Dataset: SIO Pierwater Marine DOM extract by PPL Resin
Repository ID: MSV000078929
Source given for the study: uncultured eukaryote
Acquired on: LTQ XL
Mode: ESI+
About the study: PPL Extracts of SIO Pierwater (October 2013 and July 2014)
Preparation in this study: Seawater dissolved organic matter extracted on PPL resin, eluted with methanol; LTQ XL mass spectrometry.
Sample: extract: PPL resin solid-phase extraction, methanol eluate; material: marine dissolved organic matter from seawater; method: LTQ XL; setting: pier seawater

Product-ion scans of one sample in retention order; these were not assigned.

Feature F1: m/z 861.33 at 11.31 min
829.5353;1000
828.5900;875
843.4907;589
842.5335;554
817.5485;370
801.5081;242
787.5672;220
800.5803;201
773.6216;196
733.5460;175
816.5758;170
785.3980;158
825.5047;152
798.5679;130
799.5966;119
786.5694;117
715.5720;107
701.0576;101
729.2416;100
732.6396;95
824.6459;95
716.6586;87
797.5278;81
772.6169;80
802.3661;77
833.3976;76
673.5401;73
759.4495;71

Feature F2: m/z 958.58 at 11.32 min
926.5792;1000
940.5714;750
925.6356;612
939.6988;293
914.6122;230
830.6153;210
927.6627;190
896.6950;150
941.6590;148
898.6671;134
884.6909;132
812.5876;112
922.5262;103
883.7330;101
930.5511;97
913.6168;94
915.5507;91
893.8166;86
921.5546;82
869.5577;80
928.7176;77
878.6204;76
908.5324;73
829.5078;64
782.5113;63
768.6324;60
895.9805;57
907.5826;54

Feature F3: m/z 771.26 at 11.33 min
739.4465;1000
738.4639;888
752.4990;703
753.4482;671
697.4798;321
727.4799;316
711.5513;312
643.4326;217
710.5089;211
726.4958;202
735.5685;175
683.4569;139
709.4722;126
642.4695;114
682.5389;111
734.4672;106
696.4810;106
708.4478;98
625.4124;89
681.6569;88
740.5330;87
639.3062;82
691.5504;81
725.5333;78
712.7520;77
721.4551;74
695.4724;71
741.4463;70

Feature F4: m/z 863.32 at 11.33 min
831.5482;1000
845.5239;779
830.5201;717
844.5925;468
819.5019;382
801.4767;208
803.5180;196
789.5067;187
818.4991;156
827.5345;150
802.5427;139
735.4914;132
788.4805;125
826.6941;122
813.5807;111
833.6226;105
673.1532;95
775.5968;95
774.5334;93
835.6464;90
717.4926;85
759.3052;83
761.4382;79
687.3387;67
783.5946;65
805.5984;63
825.6090;63
734.5784;63

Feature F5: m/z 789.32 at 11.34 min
757.4700;1000
771.5129;782
756.4644;674
770.5177;537
745.5408;419
729.5238;357
753.5775;203
727.4922;186
715.5565;182
661.5846;163
744.4776;162
728.4991;160
759.4861;122
758.5478;113
713.2357;106
752.6575;90
738.5953;85
627.5364;82
714.3331;80
726.5154;78
739.4281;73
725.5258;70
699.3925;69
672.0909;64
686.4719;63
761.4011;62
643.4332;61
685.5200;59

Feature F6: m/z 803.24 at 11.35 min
771.4480;1000
770.4539;715
785.4666;688
784.5094;537
759.5765;246
758.5790;209
675.5800;188
767.5619;130
729.4690;126
766.5153;112
741.4177;107
743.6040;104
742.4919;95
657.3715;71
752.3712;68
714.5129;64
715.5876;62
721.4521;62
641.3736;61
773.5743;59
674.5981;58
727.4435;56
740.5473;56
739.3879;52
775.5871;52
738.6618;52
699.5388;51
728.5396;51

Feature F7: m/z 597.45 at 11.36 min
565.3179;1000
579.4604;633
537.3768;291
553.5079;291
523.3474;239
535.3113;185
509.3307;122
566.4845;108
551.3221;106
580.4584;105
561.2605;74
539.5706;64
465.3553;63
547.3685;60
493.2929;58
515.2621;58
505.3276;57
538.3381;55
567.5200;54
495.4305;52
453.4620;51
507.4474;50
365.2128;50
463.4354;48
522.3764;47
524.4697;45
562.3544;44
521.2978;44

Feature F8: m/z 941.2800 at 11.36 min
909.4932;1000
908.5787;989
922.5117;859
923.5189;793
896.4675;344
813.4846;284
897.5216;265
812.5209;223
890.4955;197
867.6196;188
866.5981;166
880.6532;161
904.5258;155
879.5481;137
881.5380;129
905.5473;124
911.7029;109
878.5374;108
864.5474;102
876.5192;83
794.4952;81
907.9262;80
852.4102;75
853.5080;72
839.4621;70
841.4986;70
823.4459;69
877.5884;65

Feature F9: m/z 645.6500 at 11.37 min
613.3701;1000
627.4032;673
614.3925;446
601.4009;333
628.3523;275
585.3710;199
609.3915;180
571.4523;150
517.3111;135
602.4771;124
583.3830;113
572.4418;102
595.4756;95
586.4500;86
581.3958;81
569.4550;80
557.3970;79
629.3873;76
610.4901;66
518.4449;66
527.4785;64
615.4932;61
584.5566;54
587.3928;49
399.1993;46
607.3543;46
403.3742;43
596.3427;43

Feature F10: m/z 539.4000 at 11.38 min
507.2808;1000
521.3682;535
479.2792;407
465.2577;294
495.4013;252
503.2941;142
477.3467;123
451.4003;104
509.4897;74
520.7052;72
437.2415;66
379.3868;62
435.2870;58
463.3563;55
411.4697;54
365.2501;54
395.2208;52
475.0892;51
511.2458;51
407.3834;47
419.3665;46
480.2956;45
421.4016;43
508.5410;42
493.2874;39
337.2872;38
449.2906;38
489.4406;38

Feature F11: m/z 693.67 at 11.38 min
661.3635;1000
675.4299;658
649.3870;304
662.3879;271
633.4064;176
676.4679;164
657.3843;149
631.3216;131
619.3911;127
565.4261;93
650.4410;82
634.3784;78
663.5334;72
605.4743;63
617.3890;62
629.4935;62
632.4827;50
643.3810;50
647.3565;42
620.3594;42
665.4388;36
603.4121;36
591.4928;36
589.4492;35
577.5048;34
618.4897;33
613.4266;32
561.3582;32

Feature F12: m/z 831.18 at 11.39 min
799.5189;1000
798.4503;927
813.4961;737
812.5230;510
787.5057;444
786.5850;236
757.5001;197
771.5529;191
769.4221;163
795.6200;155
703.6563;148
756.6887;131
794.5905;130
770.4277;118
793.9757;104
702.7247;89
801.7376;86
755.4707;77
767.4943;75
781.5928;75
742.7255;72
671.5239;71
768.4315;68
780.6086;65
699.4763;64
743.3816;64
701.4875;63
685.3964;61

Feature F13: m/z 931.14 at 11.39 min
898.5661;1000
899.5342;792
912.5808;767
913.5811;515
802.6071;248
887.6322;245
870.5651;220
886.5148;197
871.4938;189
856.5768;161
894.7427;160
868.6472;157
803.6035;147
895.5732;147
842.6577;125
785.5161;107
866.7089;102
857.6519;94
869.5717;88
902.4855;84
854.6750;83
872.5018;78
849.2504;77
880.4647;75
900.6507;74
843.5601;63
841.4883;63
855.5981;62

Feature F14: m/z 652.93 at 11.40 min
621.4027;1000
620.3705;813
635.4100;576
634.4113;493
593.4296;253
609.5013;253
608.4272;197
592.4360;180
579.4510;176
617.4338;154
591.4097;136
577.4233;117
578.3942;105
525.3682;100
616.3898;82
590.4116;77
607.4267;75
565.3871;73
549.4588;73
603.3676;62
563.4182;62
576.4801;59
524.4659;55
602.4739;54
622.5072;52
623.4625;50
625.4901;49
535.4453;49

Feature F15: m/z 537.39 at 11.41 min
505.3619;1000
519.3038;657
477.4212;333
493.4638;331
463.3821;217
475.3654;144
506.3503;133
461.3744;116
520.3352;106
449.4104;101
492.8073;87
433.3995;70
487.3029;61
507.4671;54
491.2846;54
435.2208;52
445.3239;50
509.2845;49
403.2750;47
501.4730;46
473.3356;46
407.1749;45
391.3152;43
459.1667;40
379.2595;38
476.3584;38
419.4603;37
405.2133;36

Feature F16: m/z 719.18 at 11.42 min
687.4064;1000
686.4418;760
701.4141;683
700.4616;521
675.4506;312
674.5157;237
659.4397;189
683.4976;172
657.3973;170
591.4225;147
658.5049;137
645.4699;134
682.4307;115
643.4461;83
644.6161;81
656.4067;74
668.4754;70
655.3336;64
631.4157;59
691.4749;58
669.5170;56
689.5634;55
615.4575;54
654.3599;53
590.4041;52
573.4307;52
702.3867;50
642.4736;49

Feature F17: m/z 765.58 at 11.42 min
733.4586;1000
747.4208;635
721.4759;305
734.3474;176
729.4532;167
691.5128;150
705.5205;136
637.4062;135
732.8290;116
703.5810;110
748.4167;97
706.4700;76
677.4413;71
689.4140;70
701.4199;63
675.4000;57
661.4955;53
735.5301;51
722.4262;51
692.4534;51
715.4962;46
605.4379;46
662.4396;45
663.4635;44
704.9179;44
647.4924;42
635.4918;40
633.3802;39

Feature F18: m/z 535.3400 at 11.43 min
503.3329;1000
517.3215;604
491.3278;388
516.5982;281
475.2894;246
502.5383;230
461.3052;183
473.3787;158
499.3199;108
407.2230;108
459.2466;79
447.3206;73
518.3292;73
490.4601;68
504.2866;62
485.2049;59
471.3177;51
474.4814;51
498.5213;50
505.3942;50
391.3779;48
507.4702;47
489.3829;46
375.1680;44
476.3058;42
445.3952;42
433.3531;40
431.4597;37

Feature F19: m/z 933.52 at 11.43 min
901.5196;1000
915.5853;577
900.7446;560
889.5529;383
914.7833;360
859.7061;217
897.5146;187
873.5789;186
805.6285;175
872.5614;150
902.6585;148
888.6179;143
871.6153;138
858.8784;109
858.0123;104
900.0816;98
787.2510;95
829.5884;94
895.6802;83
795.6459;79
851.5753;71
802.6143;71
874.5316;70
789.4858;69
868.6090;69
817.7438;66
905.6246;65
701.0609;65

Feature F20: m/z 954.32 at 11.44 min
921.5286;1000
935.5715;649
922.5443;404
936.5544;271
909.6164;248
917.5866;181
910.4797;174
825.6011;155
893.6555;120
918.5558;114
891.5519;111
923.6454;104
879.6479;101
892.5887;93
889.4745;83
880.6994;77
826.4964;77
894.6272;76
865.4903;68
903.4675;63
791.5091;62
849.4206;58
904.6104;57
851.4536;51
821.6817;48
807.6247;47
878.7208;47
835.5364;46

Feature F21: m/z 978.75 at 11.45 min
946.5554;1000
960.4728;790
934.5419;440
947.5161;403
961.5721;286
945.9033;251
850.5830;231
942.7036;202
918.6357;177
916.6216;155
919.5687;136
948.5788;132
928.6740;123
851.5657;120
902.5258;118
904.5281;103
917.6995;98
905.5119;97
935.4799;93
914.6765;83
818.5024;75
943.5585;73
890.5153;69
773.8811;65
898.5114;65
962.6138;64
860.4432;61
835.3549;57

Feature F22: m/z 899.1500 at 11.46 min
866.5602;1000
867.5482;908
881.5152;686
880.5471;562
854.5165;258
855.6082;243
771.6370;175
863.5674;174
862.4976;150
839.5629;112
770.6036;108
825.6701;103
823.5666;96
838.4743;88
739.6035;75
836.5092;73
811.4963;72
869.6108;71
727.5960;70
848.5173;66
837.5413;63
822.5021;61
819.6718;59
861.6760;56
835.5433;55
853.2403;52
810.6060;52
816.4488;52

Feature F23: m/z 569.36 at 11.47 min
537.2919;1000
551.2969;661
525.4088;286
509.3360;267
533.3303;153
495.2923;121
519.3801;88
507.3116;87
538.2932;86
493.4669;79
441.2787;72
552.3934;68
467.4577;59
491.4656;56
541.3857;56
505.4230;51
510.4520;51
479.3693;46
553.4568;46
437.3467;45
408.9264;44
487.3510;40
481.3200;40
355.3659;39
463.1978;39
379.2303;35
489.3896;35
497.2901;34

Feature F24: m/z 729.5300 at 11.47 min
697.4319;1000
711.4745;630
685.3852;347
669.4282;167
601.4108;149
667.4346;139
693.4764;126
710.7645;123
655.4702;122
698.4016;121
712.3781;121
696.7232;104
699.4147;83
679.4311;72
625.4686;69
665.3239;68
686.4075;66
653.4650;58
670.5016;56
597.4537;52
639.4623;51
569.5112;50
641.5774;50
627.4417;48
691.4365;45
701.4902;45
649.3818;44
567.3204;42

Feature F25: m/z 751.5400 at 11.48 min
719.3911;1000
733.3853;611
707.3862;316
691.4777;196
720.4100;167
677.4615;167
715.4592;121
623.4980;119
689.4854;91
734.4620;86
675.5142;73
663.4224;73
692.3627;65
721.5293;59
687.5743;51
649.4970;47
723.5863;46
619.4120;43
713.3604;42
705.5870;39
676.6367;38
635.5139;38
701.6679;38
633.2877;36
535.4090;35
708.4032;35
589.2218;33
647.4216;33

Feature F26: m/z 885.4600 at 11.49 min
853.6581;1000
867.6719;936
852.7964;513
841.5884;421
866.8526;390
825.5610;276
811.5117;222
849.4911;181
824.7900;169
809.4531;163
823.5483;161
855.6827;156
840.7708;142
868.6125;110
797.6345;104
757.3000;102
821.4337;93
697.3779;92
711.3775;91
753.5556;88
773.5251;88
847.5345;80
643.2879;76
827.6191;75
799.4954;74
857.6884;74
695.4151;73
721.2070;73

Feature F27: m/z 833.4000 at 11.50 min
801.5762;1000
815.4984;639
789.4249;258
800.5494;256
759.6402;253
773.6185;219
814.7044;214
797.5925;131
757.5827;113
771.6723;103
772.7393;99
802.7242;99
788.4732;96
745.4960;91
783.5087;89
705.4959;81
715.3907;64
787.3200;64
803.5482;60
687.4799;58
774.7123;57
805.4326;56
758.7007;53
729.4899;51
719.5378;51
673.3611;46
701.5428;44
816.3862;44

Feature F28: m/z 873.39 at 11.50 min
855.5185;1000
841.5069;953
840.6616;502
829.4821;380
854.5644;326
811.5083;317
837.4927;232
813.5854;217
799.6536;216
812.8904;163
843.4759;158
842.5156;148
798.7928;143
797.5506;127
845.5245;124
671.4877;99
856.5204;97
745.6064;97
809.5699;96
727.5462;95
823.5090;92
828.5534;80
810.5143;75
769.5689;69
754.5637;68
609.5329;67
697.4285;67
715.5277;63

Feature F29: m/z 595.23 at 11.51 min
563.3351;1000
577.5219;588
535.3721;508
576.7446;454
551.3320;374
562.4301;331
521.4568;214
533.3122;199
550.6153;141
519.5287;129
559.1406;121
545.4446;107
507.1652;104
463.4249;81
467.3635;79
565.4116;69
491.3487;67
520.4717;67
530.9045;64
567.4837;64
493.2908;60
405.2914;58
449.2820;58
549.2352;57
489.1680;56
461.2883;56
477.3896;53
534.3746;52

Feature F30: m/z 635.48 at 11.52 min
603.3793;1000
617.4429;627
591.4091;378
575.3860;187
599.3947;174
561.3925;164
616.7155;151
604.4422;142
573.4489;127
602.7062;123
507.4702;114
618.4581;113
559.3723;88
547.4073;86
585.4327;79
576.3365;67
605.3892;59
574.5850;56
590.5760;52
592.4500;52
571.3123;51
531.4290;50
503.2759;50
607.4194;48
533.4207;47
489.3951;47
562.3899;42
589.2805;41

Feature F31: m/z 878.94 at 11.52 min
846.4385;1000
847.4977;900
860.4945;755
861.5320;546
834.5982;328
805.4213;216
819.6270;209
835.6453;193
842.6844;147
818.5212;145
817.6067;130
750.6624;123
843.6265;105
751.6449;99
833.5155;96
849.6000;95
816.6138;93
804.3938;76
776.6028;75
774.5511;70
814.5883;63
707.3676;61
802.4312;60
791.5102;60
803.4947;59
579.2682;59
787.5750;59
799.3893;59

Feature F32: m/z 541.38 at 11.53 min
509.3317;1000
523.3694;554
481.3523;407
497.3295;324
467.4589;157
479.2872;109
532.2655;77
505.3669;76
524.4500;75
453.3929;75
510.4155;65
451.4728;60
513.5010;57
465.3652;56
508.3615;55
491.3342;54
477.4379;54
437.1505;49
425.1534;48
480.2676;47
469.3637;43
427.2305;42
498.4729;40
511.3792;40
355.2850;39
413.3491;39
341.3881;38
369.2655;36

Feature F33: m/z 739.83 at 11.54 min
707.3959;1000
721.4348;643
708.4168;313
695.5046;251
722.4550;245
679.3948;204
665.4409;168
703.5117;133
696.4577;132
611.5056;118
677.4301;102
680.4811;87
709.5601;78
663.3773;76
689.5408;75
675.5555;71
666.5054;55
701.5244;54
635.4286;53
607.3419;51
678.4163;50
651.3857;48
593.4326;47
681.4958;44
693.2665;42
704.6009;42
664.5267;41
577.3132;39

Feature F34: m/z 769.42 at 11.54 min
737.4477;1000
751.5128;604
736.6170;381
725.5187;290
750.8455;248
709.3817;207
695.5126;189
733.3068;178
707.5184;130
681.4225;124
739.3936;101
665.4525;94
693.4929;91
694.6030;90
738.4146;88
637.4944;80
741.4805;80
719.5152;73
724.6616;71
567.3539;69
667.4490;67
705.3021;64
595.2900;63
669.3735;62
752.4819;60
653.4335;58
706.7332;57
635.3845;53

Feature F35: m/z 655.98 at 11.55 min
623.3382;1000
637.3860;588
624.4056;408
638.4011;351
611.3932;267
595.4425;197
619.3844;159
612.4344;119
581.4429;101
605.4005;85
593.4680;84
620.4977;83
527.4204;82
596.3545;81
579.4187;65
639.4249;54
591.2579;53
528.4003;52
582.3812;49
594.4752;44
606.4113;42
592.3754;42
597.4369;41
625.4380;39
565.2905;39
567.4885;38
551.3193;37
537.4036;35

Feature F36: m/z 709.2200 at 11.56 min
677.3972;1000
691.3905;714
676.4056;702
690.4278;545
665.4434;332
649.4334;244
635.4016;177
664.4208;171
673.4410;145
581.3696;118
647.4379;117
648.4240;103
672.4386;102
659.4360;94
621.4111;84
633.3991;83
646.4429;80
634.4231;78
580.4785;70
605.4382;66
591.2948;64
658.4224;62
645.3755;61
679.5253;58
519.3898;58
577.3810;56
681.3146;47
678.4144;47

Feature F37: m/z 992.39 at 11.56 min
959.6029;1000
973.5374;783
960.6504;522
974.5380;376
947.6118;325
863.6357;201
931.5934;187
955.6919;181
948.5349;177
917.7078;163
929.5898;141
932.6450;141
864.6902;119
958.9795;114
930.7212;93
956.6058;90
963.7043;81
916.7628;77
918.7036;76
927.6514;76
961.7253;75
903.5537;75
915.6963;73
954.9651;72
941.6216;71
859.6995;67
845.5352;67
831.6591;65

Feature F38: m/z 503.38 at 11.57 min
471.3045;1000
485.3175;768
459.3232;343
443.3133;197
441.3109;162
429.2965;155
467.3136;152
486.3587;90
427.2971;88
415.4059;85
375.3094;76
472.3323;75
453.3622;65
457.3979;64
439.3477;62
475.3090;60
445.3160;56
399.4111;54
442.6920;46
423.3084;46
473.3978;44
425.3929;40
494.2274;39
417.4109;35
431.2946;34
385.2173;33
371.3386;33
401.3684;30

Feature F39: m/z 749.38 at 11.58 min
717.4219;1000
731.4831;668
716.4371;473
705.4981;330
730.6664;306
689.4586;252
675.5381;183
704.5645;136
713.5256;135
621.6248;105
687.5096;103
718.4449;91
673.4766;88
688.5922;84
674.5228;71
719.5407;69
661.4534;68
659.4319;66
711.5332;64
686.6736;63
699.5358;61
732.2853;60
712.4807;60
685.5038;53
617.4438;51
633.6085;49
603.4020;48
605.4504;48

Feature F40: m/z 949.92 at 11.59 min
917.5212;1000
931.5483;649
905.5443;312
918.5201;308
821.5748;208
889.5732;174
932.5638;156
875.5627;150
913.6016;149
887.5193;146
873.4980;119
906.5999;115
890.5014;97
919.5885;88
817.4728;87
911.5777;80
876.7052;67
861.5624;60
803.6101;60
787.5933;57
921.7081;54
899.3946;54
867.6478;52
874.4869;49
831.5255;49
888.6065;48
859.4511;47
819.5438;45

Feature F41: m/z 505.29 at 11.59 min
473.4191;1000
487.3652;822
461.3216;473
445.2639;312
431.3014;224
486.5519;175
472.5736;161
429.3938;145
469.2541;122
477.3134;112
377.3469;102
475.3758;99
443.4045;97
417.3236;83
447.3681;69
403.3615;58
387.3471;51
441.3698;51
460.4956;50
373.3642;49
399.2334;48
459.4260;48
391.3173;47
430.4456;47
347.3252;47
415.1302;43
375.3001;40
401.2605;40

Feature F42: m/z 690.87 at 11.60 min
659.4108;1000
658.4136;903
673.3980;668
672.3913;647
647.4296;372
646.4236;248
631.4830;243
617.4228;172
655.4756;137
563.4257;133
630.5358;121
629.4042;120
654.4401;117
616.4382;107
602.4825;105
615.3797;94
603.4707;93
601.4736;82
640.5151;80
661.4735;74
645.4436;69
587.3995;69
628.4498;68
562.2719;64
589.3447;57
626.3123;57
641.4056;56
614.3701;55

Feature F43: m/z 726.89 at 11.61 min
694.4207;1000
695.4218;825
708.4573;684
709.4158;560
683.4371;266
653.4467;209
682.4366;208
667.4156;196
691.4711;163
690.4379;153
666.5026;145
599.4318;122
665.4872;117
598.4606;112
676.3981;103
664.5233;95
662.3735;81
595.5111;73
696.4932;72
652.5209;69
681.4542;66
639.4884;65
581.3805;63
697.5078;61
650.3919;61
699.5681;58
651.5844;57
566.5430;56

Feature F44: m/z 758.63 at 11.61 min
726.4274;1000
727.5203;779
740.5003;766
741.5163;484
714.4703;331
715.5281;244
699.4653;235
698.5103;205
722.5434;176
685.4924;158
630.2957;153
708.4879;142
631.4758;130
684.4532;128
697.5776;120
696.5521;97
682.6337;85
725.5562;77
671.3774;77
713.5056;76
683.4628;69
656.7405;67
723.4509;62
729.5469;59
694.3621;59
728.4976;53
613.4025;52
638.5483;52

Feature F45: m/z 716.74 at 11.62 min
684.4078;1000
685.4466;866
698.4776;654
699.4938;477
673.4879;264
672.5327;253
657.4384;164
643.4803;154
655.4308;140
589.4882;138
656.4030;130
680.4579;119
681.4760;117
642.5035;107
654.4468;90
588.5347;82
666.4528;77
641.4720;75
640.5490;74
687.5052;71
667.4656;71
652.5519;64
629.4052;60
615.4410;57
599.4030;55
613.5309;53
689.4584;53
688.5848;52

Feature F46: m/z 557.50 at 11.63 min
525.2803;1000
539.3337;714
526.3682;436
513.3887;378
540.3433;299
497.3333;296
483.3660;190
498.3265;170
514.5308;154
495.2770;139
529.3391;106
521.4095;101
496.3493;97
493.2127;82
507.3214;80
443.2761;70
455.3669;68
527.3562;67
425.3561;66
469.3519;63
511.4992;62
411.2493;62
479.4693;60
481.3592;56
427.2524;54
471.2505;53
512.5139;52
484.3085;52

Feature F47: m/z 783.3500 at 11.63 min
751.4511;1000
765.4667;658
750.4984;566
764.5031;408
739.4936;301
723.4397;264
709.5112;152
738.5068;132
651.4210;130
655.4343;121
747.6646;121
721.4899;112
722.3881;106
746.7843;104
753.5423;87
707.5983;87
752.7173;83
708.5170;76
733.5557;70
694.5186;69
766.7646;65
745.5023;59
609.2842;57
679.5550;55
695.5239;54
724.5919;53
737.7003;51
681.5053;50

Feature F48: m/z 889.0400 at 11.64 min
856.5475;1000
857.5870;905
870.6043;561
871.5624;556
845.5775;269
844.6061;239
760.5884;163
853.6113;160
761.6512;155
828.6055;133
829.5289;121
815.5121;108
826.5112;100
827.4752;100
814.6492;95
824.3645;89
812.5193;82
807.4635;75
858.5915;71
851.8389;71
787.6568;69
859.5583;66
813.4545;65
756.6285;64
852.6292;63
801.5093;59
757.5127;56
643.3278;55

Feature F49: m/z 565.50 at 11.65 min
533.2764;1000
547.3222;502
521.3758;305
505.2997;284
491.3151;222
503.3271;158
529.4130;93
477.3020;91
461.3347;85
489.2834;82
534.4597;73
519.3615;56
535.4953;54
463.3762;53
548.3531;48
475.3965;45
391.2419;44
515.3214;38
451.3801;38
419.3588;37
449.2593;35
506.3168;35
435.4233;34
479.3922;33
473.3658;32
537.2445;32
433.2548;30
437.4081;30

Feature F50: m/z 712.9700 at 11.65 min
680.3853;1000
681.4360;981
694.4342;729
695.4664;648
669.4611;347
668.5178;255
599.6392;245
653.4017;236
639.4656;168
651.5220;154
676.4982;131
585.4250;129
677.4764;127
652.4693;124
581.4193;88
662.4262;85
598.5596;83
638.3658;81
625.4870;80
650.4821;75
636.5351;67
567.4348;66
637.4320;66
663.4292;65
648.4804;64
584.4440;61
683.5450;58
486.5569;58

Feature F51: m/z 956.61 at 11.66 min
924.5540;1000
938.6457;894
923.7773;810
937.9105;459
925.5611;356
912.5999;349
939.6565;273
920.6049;244
911.7360;189
896.5831;170
926.6160;157
897.5618;152
828.4498;141
868.5793;140
882.6814;135
913.5160;123
895.6199;118
880.5038;110
894.6166;110
906.6873;110
892.4246;109
829.5340;107
910.6875;105
824.4904;103
919.8441;98
881.6734;92
810.6615;91
663.6011;87
